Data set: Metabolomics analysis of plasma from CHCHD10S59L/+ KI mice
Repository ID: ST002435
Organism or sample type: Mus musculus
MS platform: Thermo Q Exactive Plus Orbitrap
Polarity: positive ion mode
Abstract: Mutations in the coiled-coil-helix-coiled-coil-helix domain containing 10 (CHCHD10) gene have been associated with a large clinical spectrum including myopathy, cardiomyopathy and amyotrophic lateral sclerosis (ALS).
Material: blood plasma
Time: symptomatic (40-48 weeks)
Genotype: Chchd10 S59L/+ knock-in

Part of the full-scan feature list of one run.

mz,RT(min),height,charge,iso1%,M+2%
103.055,1.48,5.6e5,-,-,-
130.066,1.48,4.9e5,-,-,-
86.097,1.48,4.1e5,-,-,-
775.306,1.49,5.0e5,1,51,-
762.225,1.49,2.6e5,1,48,-
174.113,1.50,9.7e5,1,11,-
789.285,1.50,8.9e5,1,57,19
817.219,1.50,2.7e5,1,42,-
711.100,1.50,2.0e5,1,63,-
700.141,1.50,1.9e5,-,-,-
557.161,1.50,1.9e5,-,-,-
632.172,1.50,9.7e5,1,62,-
233.093,1.50,6.1e5,-,-,-
793.243,1.50,4.7e5,1,53,-
162.055,1.50,3.3e5,-,-,-
669.181,1.50,1.9e5,-,-,-
657.205,1.51,1.2e6,1,36,9
631.165,1.51,7.6e5,-,-,-
684.167,1.51,6.1e5,1,46,-
676.163,1.51,4.2e5,-,-,-
677.168,1.51,3.0e5,1,48,-
630.156,1.51,2.0e5,-,-,-
106.037,1.52,5.8e5,-,-,-
76.040,1.52,5.6e5,-,-,-
186.113,1.52,3.2e5,-,-,-
194.082,1.53,1.2e6,1,10,-
809.253,1.53,8.0e5,1,52,-
660.169,1.53,3.2e5,-,-,-
634.183,1.53,2.4e5,-,-,-
158.027,1.53,2.0e5,-,-,-
556.444,1.54,2.5e5,1,34,-
162.092,1.54,4.6e5,-,-,-
664.163,1.54,2.7e5,1,55,-
823.270,1.54,8.6e5,1,47,18
858.271,1.54,3.9e5,1,41,27
124.043,1.54,2.1e5,-,-,-
208.097,1.55,1.1e6,1,14,-
124.087,1.55,4.6e5,-,-,-
227.139,1.55,3.7e5,-,-,-
125.097,1.55,1.3e6,-,-,-
866.275,1.55,2.1e5,1,71,-
166.087,1.56,9.0e5,1,16,-
328.197,1.56,2.1e5,-,-,-
158.045,1.56,5.0e5,-,-,-
142.087,1.56,2.7e5,-,-,-
728.193,1.57,5.2e5,1,48,-
172.097,1.57,4.0e5,-,-,-
281.197,1.57,3.0e5,-,-,-
356.265,1.57,2.0e5,-,-,-
109.065,1.57,1.9e5,-,-,-
195.077,1.57,4.1e5,-,-,-
209.093,1.57,2.6e5,-,-,-
256.155,1.57,2.6e5,-,-,-
238.108,1.57,1.9e5,-,-,-
835.291,1.58,1.5e6,1,56,16
128.951,1.58,4.5e5,-,-,-
130.967,1.58,2.2e5,-,-,-
165.983,1.58,1.9e5,-,-,-
184.097,1.58,8.5e5,1,11,-
775.269,1.58,4.4e5,1,52,-
94.066,1.58,2.9e5,-,-,-
202.108,1.58,1.6e6,1,12,-
181.061,1.58,3.7e5,-,-,-
154.991,1.58,2.2e5,-,-,-
243.104,1.58,2.0e5,-,-,-
90.056,1.59,3.8e5,-,-,-
194.103,1.59,2.6e5,-,-,-
233.983,1.59,2.0e5,-,-,-
688.523,1.59,1.9e5,1,39,-
111.056,1.59,7.9e5,-,-,-
174.055,1.59,6.9e5,1,14,-
169.978,1.59,5.9e5,-,-,-
204.124,1.59,2.1e5,-,-,-
273.085,1.59,1.9e5,-,-,-
761.232,1.60,4.2e5,1,45,-
88.040,1.60,2.6e5,-,-,-
224.092,1.60,2.2e5,-,-,-
242.139,1.61,2.2e5,-,-,-
97.040,1.61,7.5e5,-,-,-
223.154,1.61,2.9e5,-,-,-
254.160,1.61,2.1e5,-,-,-
267.135,1.62,2.3e5,-,-,-
156.066,1.62,2.2e5,-,-,-
307.152,1.63,3.7e5,-,-,-
343.260,1.63,3.6e5,-,-,-
252.160,1.63,2.8e5,-,-,-
194.118,1.63,6.3e5,-,-,-
199.108,1.63,4.4e5,-,-,-
166.123,1.63,2.3e5,-,-,-
138.128,1.64,8.8e5,1,11,-
121.102,1.64,4.6e5,-,-,-
246.218,1.64,4.0e5,-,-,-
214.181,1.64,9.5e5,1,15,-
156.139,1.64,9.4e5,1,12,-
697.214,1.64,8.7e5,1,40,33
170.118,1.64,8.0e5,1,11,14
139.112,1.64,4.4e5,-,-,-
666.135,1.64,4.0e5,1,46,29
222.113,1.64,3.8e5,-,-,-
210.186,1.64,3.8e5,-,-,-
